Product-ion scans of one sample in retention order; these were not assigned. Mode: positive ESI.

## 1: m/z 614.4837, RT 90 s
picco 57.0724: 1
picco 59.0563: 1
picco 89.0626: 2
picco 115.1126: 1
picco 132.1426: 1
picco 133.0888: 2
picco 145.0907: 1
picco 173.1551: 3
picco 177.1140: 2
picco 229.2149: 2
picco 231.1915: 1
picco 265.1589: 1
picco 271.2623: 1
picco 282.2744: 1
picco 301.1409: 1
picco 315.2853: 1
picco 335.1106: 1
picco 335.1294: 3
picco 336.1126: 1
picco 336.1333: 4
picco 347.2815: 1
picco 415.2658: 2
picco 551.2922: 2
picco 596.5084: 5
picco 597.4645: 12
picco 614.4809: 100

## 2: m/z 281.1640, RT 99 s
picco 122.0326: 3
picco 123.0321: 4
picco 127.0859: 2
picco 149.0225: 52
picco 150.0252: 92
picco 151.0283: 100
picco 205.0795: 2
picco 206.0875: 9
picco 207.0904: 16
picco 281.1662: 25

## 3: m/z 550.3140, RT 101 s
picco 119.0861: 34
picco 133.0654: 8
picco 135.0798: 5
picco 175.0660: 7
picco 184.0741: 33
picco 235.1449: 4
picco 237.1638: 23
picco 279.1217: 10
picco 291.1225: 2
picco 309.1354: 13
picco 399.2184: 3
picco 413.1937: 9
picco 533.2920: 100

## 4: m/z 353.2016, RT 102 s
picco 74.0992: 2
picco 75.1005: 2
picco 203.1433: 2
picco 292.2492: 2
picco 293.1783: 100
picco 294.1787: 7
picco 301.2931: 8
picco 311.1902: 2
picco 319.2971: 8
picco 335.2266: 2
picco 335.3054: 7
picco 336.3265: 23
picco 353.2021: 25

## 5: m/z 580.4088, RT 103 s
picco 184.0744: 11
picco 284.2943: 7
picco 301.1425: 32
picco 302.1462: 32
picco 302.3065: 21
picco 504.3485: 3
picco 522.3537: 100
picco 580.4064: 22

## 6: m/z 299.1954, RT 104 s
picco 57.0726: 2
picco 59.0592: 1
picco 69.0704: 1
picco 74.0940: 1
picco 96.9517: 4
picco 123.1202: 2
picco 130.9387: 13
picco 149.0184: 2
picco 150.0307: 1
picco 152.0291: 2
picco 153.0076: 2
picco 153.0197: 1
picco 156.1018: 2
picco 156.1124: 1
picco 178.0304: 1
picco 187.0019: 18
picco 190.1411: 1
picco 198.1062: 2
picco 239.1855: 1
picco 240.1217: 2
picco 243.0548: 6
picco 243.0706: 5
picco 264.2666: 3
picco 264.2837: 1
picco 281.1545: 1
picco 281.1790: 4
picco 281.2545: 7
picco 282.1719: 1
picco 282.2793: 2
picco 299.1959: 100

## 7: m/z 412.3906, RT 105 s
picco 59.0624: 36
picco 69.0708: 1
picco 100.1094: 2
picco 191.1428: 1
picco 233.1847: 3
picco 293.1767: 15
picco 293.1918: 2
picco 299.2051: 1
picco 324.3156: 2
picco 335.3030: 2
picco 336.3307: 2
picco 352.2039: 4
picco 352.2191: 11
picco 352.3215: 3
picco 354.3378: 2
picco 412.3894: 100

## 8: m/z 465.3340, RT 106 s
picco 59.0621: 24
picco 102.1323: 1
picco 119.0855: 1
picco 186.9910: 1
picco 220.1221: 2
picco 223.1494: 1
picco 235.1498: 8
picco 237.1559: 1
picco 237.1642: 2
picco 281.1001: 1
picco 293.1874: 1
picco 299.1187: 1
picco 301.1411: 2
picco 313.1371: 2
picco 315.1537: 2
picco 331.1476: 5
picco 339.3080: 1
picco 405.1855: 1
picco 447.3687: 1
picco 465.3322: 100

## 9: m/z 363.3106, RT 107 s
picco 59.0638: 3
picco 89.0597: 9
picco 107.0689: 4
picco 109.1049: 1
picco 133.0853: 15
picco 149.0162: 3
picco 177.1160: 2
picco 195.0460: 2
picco 195.1209: 60
picco 195.1444: 3
picco 204.9365: 2
picco 243.0057: 2
picco 251.0386: 11
picco 251.0570: 2
picco 281.1768: 24
picco 296.2226: 5
picco 302.9797: 3
picco 303.1482: 4
picco 303.1689: 1
picco 303.2303: 1
picco 304.1601: 3
picco 305.1578: 1
picco 310.2462: 2
picco 317.1904: 2
picco 321.1606: 2
picco 321.1860: 5
picco 322.2086: 2
picco 322.2667: 4
picco 328.2574: 14
picco 346.2702: 10
picco 363.3063: 100

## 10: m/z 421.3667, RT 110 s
picco 59.0615: 30
picco 84.0834: 2
picco 102.1307: 5
picco 103.1282: 2
picco 143.1166: 5
picco 231.0158: 5
picco 256.9637: 3
picco 257.0124: 1
picco 338.1191: 6
picco 338.2248: 6
picco 361.1398: 3
picco 361.1896: 9
picco 361.2109: 5
picco 368.3355: 2
picco 421.3647: 100

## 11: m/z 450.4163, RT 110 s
picco 59.0658: 8
picco 88.1139: 80
picco 95.0870: 3
picco 97.0804: 10
picco 127.1141: 3
picco 175.1523: 4
picco 228.1899: 3
picco 229.1964: 8
picco 283.1567: 6
picco 307.1021: 5
picco 307.1219: 2
picco 308.1591: 10
picco 327.1776: 2
picco 349.2049: 3
picco 355.0662: 4
picco 377.1374: 8
picco 381.2183: 5
picco 415.2320: 2
picco 433.2088: 8
picco 433.2412: 11
picco 433.2637: 11
picco 433.2968: 23
picco 433.3566: 4
picco 450.4149: 100

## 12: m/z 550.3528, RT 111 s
picco 59.0623: 12
picco 119.0899: 22
picco 133.0656: 5
picco 149.0185: 3
picco 162.9606: 3
picco 175.1215: 6
picco 184.0754: 95
picco 185.0762: 22
picco 201.1162: 8
picco 228.9998: 4
picco 235.1491: 5
picco 237.1572: 10
picco 237.1728: 5
picco 254.2430: 7
picco 254.2547: 6
picco 272.2618: 97
picco 309.1349: 4
picco 398.1908: 4
picco 399.1777: 26
picco 399.2158: 21
picco 413.1956: 10
picco 437.1994: 18
picco 438.2021: 15
picco 490.2939: 8
picco 491.2245: 8
picco 491.2460: 20
picco 533.2378: 14
picco 533.2879: 100

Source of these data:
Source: Homo sapiens
Study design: Lipidomics of HuH-7_Lok liver cell lines with stable overexpression or shRNA knockdown of NAFLD-associated genes such as PNPLA3, GCKR, PPP1R3B and TM6SF2. All cells were loaded with oleate-BSA before collection. The design compares modified lines with vector or non-targeting controls.
Medium: delipidated serum DMEM
Material: HuH-7_Lok liver cell line cells
Strain: HuH-7_Lok
Genotype: GCKR knockdown (shRNA)
Dose: 200 µM oleate for 24 h
Treatment: BSA-oleate
Title: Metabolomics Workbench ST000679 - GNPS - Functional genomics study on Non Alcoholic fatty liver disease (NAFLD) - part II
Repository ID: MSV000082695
